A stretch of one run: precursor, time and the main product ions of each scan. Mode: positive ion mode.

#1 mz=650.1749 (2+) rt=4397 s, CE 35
50-100%:
524.0973
10-50%:
524.7863
0-10%:
271.0720 398.1254 519.2640

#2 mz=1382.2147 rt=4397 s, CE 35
50-100%:
1363.8772
10-50%:
1083.7291 1168.5264 1324.6964 1337.7266 1361.8331 1367.2655

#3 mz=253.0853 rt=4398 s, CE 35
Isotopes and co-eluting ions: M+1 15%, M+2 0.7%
50-100%:
253.0881
10-50%:
151.0101
0-10%:
128.9686 151.9601 167.0801 197.1174 225.0787 226.2398 238.0901 239.0606

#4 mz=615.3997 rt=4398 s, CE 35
50-100%:
523.4894 597.4041
10-50%:
197.1727 221.1682 233.2107 286.2595 312.3530 363.0228 377.2956 378.3726 407.2704 441.2794 533.3970 579.5970 596.7542
0-10%:
188.9732 209.2036 225.2771 237.2607 249.0603 271.2658 273.2937 277.2409 289.1879 297.3336 303.1285 439.5363 541.4371

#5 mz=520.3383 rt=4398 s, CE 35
50-100%:
393.8218 502.4654 503.4135
10-50%:
177.1849 221.1344 237.2166 250.7454 267.0802 271.2249 272.0772 295.3150 356.3525 371.2261 396.8405 409.4251 411.9230 422.3898 439.4630 443.7917 449.8464 459.7640 474.9407 476.3318 478.3155 479.1176 489.1224 497.5578 517.2527

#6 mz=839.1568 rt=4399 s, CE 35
50-100%:
689.4557 705.6036 820.4015 821.3785
10-50%:
348.1799 397.3705 458.9551 466.1941 524.9282 531.2080 586.0424 586.9590 633.3036 653.6727 676.8098 683.4274 691.4548 696.3378 707.5061 709.7175 712.2586 767.4758 778.1492 781.6035 793.7048 801.9704 806.8575 808.2269

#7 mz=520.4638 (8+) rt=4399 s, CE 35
50-100%:
502.4105 503.3701
10-50%:
269.2834 272.0467 276.9134 285.1998 306.5873 394.7291 433.6133 453.3478 459.8973 462.3074 493.2889 497.4039
0-10%:
184.1410 261.2467 268.3074 273.2006 356.2083 419.1943 425.3579 434.5745 458.9026 470.4212 477.3375 492.3929 496.7400 615.5124

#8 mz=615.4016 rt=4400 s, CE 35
50-100%:
523.4734 597.4644
10-50%:
221.0636 232.9087 286.2066 315.3267 363.2618 378.4306 389.4306 407.3270 441.4644 579.5297 596.7449
0-10%:
207.1821 209.1667 215.1345 225.2404 249.1496 273.0817 285.1961 287.1736 297.2812 299.1827 303.2748 377.1826 379.3183 393.3400 533.3663

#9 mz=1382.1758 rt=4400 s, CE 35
50-100%:
927.4907 1013.7216
10-50%:
473.2055 906.2042 1152.9025 1363.7356

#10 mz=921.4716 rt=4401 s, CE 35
50-100%:
774.0941 902.5274 903.4727
10-50%:
374.3191 411.4378 425.4756 538.4995 595.1227 598.3995 606.0103 624.4526 651.3841 691.5248 711.4457 735.8545 745.5270 758.7056 774.9095 776.3030 790.1379 822.7412 823.9205 824.7380 829.8044 835.8616 863.5887 876.0599 883.4227

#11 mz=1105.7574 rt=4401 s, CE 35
50-100%:
401.0568 958.6995 1042.5444 1051.8430 1061.3317 1077.5225 1086.4751
10-50%:
569.9047 579.3109 719.7091 756.5317 839.5654 865.7925 1031.3943 1041.1478 1062.1233 1069.7861

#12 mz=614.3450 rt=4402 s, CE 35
50-100%:
595.7919
10-50%:
277.9467 341.2289 342.2143 360.0386 395.4169 409.0327 462.5451 471.3510 523.4192 525.4966 547.3794 568.2389 569.3542 570.7487 596.6320 597.4800 599.6292
0-10%:
265.2383 325.1694 362.2149 365.2460 477.4697 487.7358 532.3597 559.3616 567.6212 577.1149

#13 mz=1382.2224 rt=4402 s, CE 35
50-100%:
924.0863 1315.9847 1335.9708 1340.6436
10-50%:
680.4766 828.3673 829.6097 1055.8307 1263.5635 1349.8553

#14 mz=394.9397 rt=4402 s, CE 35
50-100%:
377.2986
10-50%:
147.0341 348.2786 349.2913 353.0432 354.0389 376.2957
0-10%:
154.9955 231.1252 254.1052 262.3079 267.1534 273.1727 281.3037 291.1804 297.2590 309.2590 311.3156 319.2310 335.3617 337.2844 359.3058 365.3504 372.8696 380.1551 385.7292

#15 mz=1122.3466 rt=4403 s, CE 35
50-100%:
990.2815
10-50%:
320.0384 519.1592 646.0453 666.8781 790.0563 878.0265 890.2526 891.1407 991.1133
0-10%:
350.3764 477.2527 496.5874 513.9137 520.1491 546.0916 583.2628 680.5414 777.8129 797.8215 857.9935 870.2722 937.8685 942.1248 1050.3169 1075.7520 1103.7577 1105.0833

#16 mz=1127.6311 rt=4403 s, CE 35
50-100%:
933.6667 1079.2418 1095.8446 1098.4978
10-50%:
467.4345 952.9960 955.2434 975.1276 1042.3838 1089.1512 1091.9716 1109.2603 1109.8710

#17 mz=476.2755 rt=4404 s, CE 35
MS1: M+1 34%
50-100%:
335.2615
0-10%:
458.3365

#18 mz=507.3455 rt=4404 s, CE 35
50-100%:
281.2506 489.3792
10-50%:
167.0143 203.1573 207.1734 209.1984 221.1730 223.2510 225.1843 233.2251 237.1177 255.1499 273.2227 289.1440 299.2394 351.3160 397.4359 415.3465 449.3708 453.4638 471.4904
0-10%:
165.0730 171.0979 241.1081 259.2782 261.2298 311.3319 352.2160

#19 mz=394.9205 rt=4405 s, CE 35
50-100%:
377.2864
10-50%:
147.0743 353.0508 354.1942
0-10%:
154.8263 155.9857 190.9841 221.2495 239.2778 291.2696 301.2906 333.8097 335.1967 337.3742 348.2435 351.2749 359.0699 367.2879 381.1080 385.6920

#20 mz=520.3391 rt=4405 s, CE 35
50-100%:
502.2937
10-50%:
221.0949 271.1944 286.0244 391.2587 412.9027 439.3438 474.7617 484.1417 484.9830 503.2148 505.1721 510.8854
0-10%:
184.1328 271.9797 294.2753 305.2556 317.2542 321.2851 335.0959 356.3535 367.2903 368.3128 424.3071 460.6534 474.0892 477.6923 496.7949

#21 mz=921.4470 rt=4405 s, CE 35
50-100%:
903.4265
10-50%:
271.1645 367.2815 379.1206 459.3282 465.1021 523.2805 575.6165 582.5605 595.5466 608.4863 610.6617 620.1332 651.3363 660.0348 706.4969 711.3799 738.4709 758.4740 759.3826 762.6601 778.4550 786.4647 789.8804 824.8342 832.8116 888.7802 894.1506

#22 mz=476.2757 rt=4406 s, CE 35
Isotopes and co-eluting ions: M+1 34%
50-100%:
335.2745
0-10%:
458.4176

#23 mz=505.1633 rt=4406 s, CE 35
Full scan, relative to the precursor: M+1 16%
50-100%:
253.1496
10-50%:
459.1329 473.6556 487.4210
0-10%:
149.1662 222.8507 251.2706 282.2951 287.3159 301.3289 303.0628 345.8071 350.3405 353.4043 368.3095 369.3577 406.7035 407.3577 430.9545 440.1612 440.8474 443.2478 444.3935 447.4058 464.1358 469.3890 470.1978 477.3642

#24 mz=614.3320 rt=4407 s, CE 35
50-100%:
595.3141 596.6298
10-50%:
225.2176 303.0913 415.3163 433.7761 478.3019 479.2899 480.1082 496.3009 509.0024 514.5290 537.2947 540.0843 542.9114 553.5303 556.3749 568.1207 577.4114 578.6240 579.5085 581.4099 582.3103 583.8245 586.6418 587.3367 604.9088 605.6596

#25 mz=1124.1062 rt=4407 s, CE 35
50-100%:
799.6397 961.2499 991.2512 1006.0879 1061.3303 1087.6324
10-50%:
520.0297 623.0696 686.0551 752.6891 767.1415 780.1950 816.7324 888.3395 891.0182 925.5948 1004.9855 1044.1893 1071.0370 1107.3276
0-10%:
1079.6199 1105.5488

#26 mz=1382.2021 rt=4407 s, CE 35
50-100%:
427.7185 1364.1346
10-50%:
792.4800 911.3064 1033.8439 1201.7834 1354.2792

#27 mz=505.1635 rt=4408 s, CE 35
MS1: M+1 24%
50-100%:
253.1497 487.3594
10-50%:
307.1106 315.0336 349.2764 379.3085 415.2448 422.9298 445.1511 447.3179 459.9919 469.0547 470.0705 486.7299 495.8697 498.5590
0-10%:
234.1788 279.1611 301.2326 317.7737 343.3318 351.1693 356.2450 367.3878 376.9118 407.2906 451.4518 460.7032

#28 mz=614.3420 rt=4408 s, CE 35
50-100%:
595.5110 597.4371
10-50%:
297.2953 309.1403 321.1085 333.2938 368.4476 415.3229 433.0099 483.7141 505.6755 507.5149 510.3750 523.1113 525.2690 534.5123 537.6850 540.1691 545.5015 553.8724 556.2940 568.3154 581.4698 582.5949 583.3033 591.4922 596.3906 604.5950

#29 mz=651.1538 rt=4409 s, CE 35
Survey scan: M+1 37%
50-100%:
271.0693 519.0858
0-10%:
433.0864 475.0755 524.7849 565.1728 617.4842 633.5356

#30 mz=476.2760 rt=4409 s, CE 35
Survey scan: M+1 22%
50-100%:
335.2703 336.3766
0-10%:
458.5182 459.2762

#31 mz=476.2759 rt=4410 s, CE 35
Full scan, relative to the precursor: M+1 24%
50-100%:
335.2650 336.2946
0-10%:
458.3521 459.2893

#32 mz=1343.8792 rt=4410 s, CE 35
50-100%:
1251.2559
10-50%:
500.2868 1247.4055 1326.1108
0-10%:
771.1438 1021.4280 1145.8705 1281.6970 1283.5195

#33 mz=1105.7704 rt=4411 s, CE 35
50-100%:
784.3696 909.5969 943.8915 994.2034 1019.5287 1052.0276 1061.6794
10-50%:
575.4331 639.6606 683.0723 714.0523 717.2781 779.4082 818.6423 929.0983 942.7692 947.2677 956.4144 971.3047 1025.6658 1033.7114

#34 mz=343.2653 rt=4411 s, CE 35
50-100%:
325.1692
0-10%:
307.3142

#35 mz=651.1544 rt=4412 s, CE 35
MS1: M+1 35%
50-100%:
271.0908 519.2149
0-10%:
433.0886 475.1918 565.0880 633.3650

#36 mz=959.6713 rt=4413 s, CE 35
50-100%:
941.5325
10-50%:
431.2116 538.0217 539.3417 560.9147 617.5010 650.5909 687.6007 691.3040 735.0096 785.4402 825.4395 857.2805 867.6877 870.0302 878.5244 883.8376 888.2789 913.0886 923.5425 931.9859
0-10%:
645.3149 677.0997 764.4925 794.5665 900.6391 901.7384 945.1448

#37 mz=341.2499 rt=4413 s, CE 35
50-100%:
323.2666
0-10%:
135.1085 245.1584 247.2776 305.2814

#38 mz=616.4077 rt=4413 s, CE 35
50-100%:
523.4412 597.5126
10-50%:
221.1250 286.2741 287.2733 407.1882 524.4492 598.5643
0-10%:
197.1708 225.0448 233.2276 258.9368 273.1942 282.9625 315.1208 325.3067 352.2537 353.3638 371.2925 377.3440 378.3179 389.4192 441.4868 467.0850 542.4228 557.3724 579.5923 580.5463

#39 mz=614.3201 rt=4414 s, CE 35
50-100%:
595.4102
10-50%:
311.3082 351.3076 411.4467 418.3260 425.2968 431.6755 441.8482 443.4601 513.2984 531.9154 541.5300 553.0142 554.0592 565.1736 568.1633 570.7930 581.3610 582.6001 587.5956 596.4199 597.3469
0-10%:
274.2741 295.9310 325.0223 331.3269 550.5875 561.1118

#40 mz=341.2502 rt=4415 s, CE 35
50-100%:
323.2116
0-10%:
135.1088 247.2369

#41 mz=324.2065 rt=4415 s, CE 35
50-100%:
268.1757
10-50%:
100.0312 306.1898
0-10%:
212.0343

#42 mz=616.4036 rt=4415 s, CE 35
50-100%:
523.4113 597.4474
10-50%:
221.2350 286.3253 524.3810 579.5175 598.4572
0-10%:
207.1236 209.2532 223.1285 233.0656 234.2046 237.2627 247.1151 271.1666 290.9899 313.2849 352.2490 371.2925 377.3338 389.3453 401.2114 407.3224 429.1772 441.2369 442.3842 505.4611 509.1562

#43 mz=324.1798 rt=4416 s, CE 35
50-100%:
268.1619
10-50%:
306.1982
0-10%:
100.0385 212.0437

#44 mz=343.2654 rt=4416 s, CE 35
50-100%:
325.3327
0-10%:
307.2747

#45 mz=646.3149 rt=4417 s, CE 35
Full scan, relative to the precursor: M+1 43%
50-100%:
309.2373 499.3538 517.2690
10-50%:
210.0170 313.1086 325.2055 371.4276 393.0723 396.3187 398.4451 414.4828 571.3125 627.6798 628.4712
0-10%:
208.0779 218.2339 233.2466 321.2181 339.3130 347.3857 369.8845 370.6851 387.1951 399.4073 431.0265 479.1504 613.4759 637.7536

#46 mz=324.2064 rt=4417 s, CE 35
50-100%:
268.1300
10-50%:
99.9384 306.2981

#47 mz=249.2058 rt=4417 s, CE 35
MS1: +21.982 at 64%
50-100%:
234.0500
10-50%:
173.0702 176.9014 220.9200 231.2210 237.8948
0-10%:
113.9217 115.0749 117.0041 119.1565 122.9946 125.0738 144.9083 155.0088 175.1118 179.0715 184.8828 206.1355 207.1220 216.9303 222.1212 232.1855 240.1352

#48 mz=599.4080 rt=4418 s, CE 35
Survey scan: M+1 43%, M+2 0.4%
50-100%:
507.4123
10-50%:
221.0894 581.4748
0-10%:
207.1436 209.1718 233.2157 247.2312 261.2433 281.1764 299.2578 355.3851 364.3287 373.3467 377.3896 391.3597 415.4356 441.4432 489.3766 493.4385 545.3492 563.5524

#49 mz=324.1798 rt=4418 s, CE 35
50-100%:
268.1734
10-50%:
99.9816 306.2100
0-10%:
212.1868

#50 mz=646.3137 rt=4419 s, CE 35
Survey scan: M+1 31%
50-100%:
499.2764 517.2050
10-50%:
210.0619 273.9734 309.1702 313.1488 370.2606 371.3060 393.0777 396.3868 398.2966 414.4942 571.4765 613.3098 627.4352 628.4280
0-10%:
218.0465 321.2634 327.2968 337.3666 338.7340 339.3351 387.1961 494.1984 512.1719 534.5381 570.4015 614.2272

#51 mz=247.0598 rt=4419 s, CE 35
50-100%:
232.1049
0-10%:
217.1454

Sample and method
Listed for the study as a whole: Petroselinum crispum, blank sample
Instrument: LTQ-FT (Thermo Fisher Scientific)
Run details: treatment: cultivation shelf grown; organism: Petroselinum crispum; tissue: shoot
Project: LC-MS analysis of parsley
